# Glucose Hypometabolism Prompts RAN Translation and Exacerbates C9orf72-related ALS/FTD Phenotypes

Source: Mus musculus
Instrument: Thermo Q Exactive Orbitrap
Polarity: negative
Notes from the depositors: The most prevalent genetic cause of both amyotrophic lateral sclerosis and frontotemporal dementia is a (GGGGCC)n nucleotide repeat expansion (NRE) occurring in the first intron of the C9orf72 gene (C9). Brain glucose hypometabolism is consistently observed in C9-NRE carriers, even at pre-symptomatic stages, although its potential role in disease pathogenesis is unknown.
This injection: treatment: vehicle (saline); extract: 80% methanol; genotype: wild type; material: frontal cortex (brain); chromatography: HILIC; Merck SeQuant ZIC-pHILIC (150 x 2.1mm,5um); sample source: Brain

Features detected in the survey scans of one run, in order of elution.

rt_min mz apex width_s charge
3.48 96.987 1.9e4 112 -
3.50 112.973 8.9e4 23 -
3.50 287.002 6.1e4 19 -
3.50 354.105 5.4e4 24 -
3.50 128.030 3.2e4 14 -
3.52 241.217 2.1e4 112 -
3.52 111.045 2.0e4 100 -
3.52 362.960 1.8e4 80 -
3.52 113.048 1.8e4 11 -
3.54 115.076 1.8e5 36 -
3.54 181.062 7.9e4 19 -
3.54 137.996 2.1e4 15 -
3.56 116.907 2.9e5 14 -
3.56 113.018 2.3e5 5 -
3.56 162.894 1.5e5 14 -
3.56 160.897 1.4e5 14 -
3.56 119.039 3.9e4 96 -
3.56 224.894 3.8e4 12 -
3.56 86.025 3.5e4 115 -
3.56 128.040 2.7e4 23 -
3.56 201.113 2.0e4 24 -
3.58 120.901 8.6e4 15 -
3.58 105.019 7.6e4 5 -
3.58 164.891 5.3e4 10 -
3.58 422.927 2.7e4 91 -
3.58 125.900 2.5e4 10 -
3.58 118.030 1.8e4 71 -
3.60 112.953 2.1e5 5 -
3.60 222.897 4.0e4 14 -
3.60 302.107 2.5e4 21 -
3.62 241.083 2.3e5 21 1
3.65 119.000 2.0e4 45 -
3.67 301.104 1.7e5 21 -
3.67 199.007 5.0e4 18 -
3.67 286.974 2.1e4 93 -
3.67 279.056 1.9e4 17 -
3.69 113.016 6.0e4 9 -
3.69 277.059 5.1e4 25 -
3.69 125.900 2.5e4 20 -
3.69 128.071 2.2e4 100 -
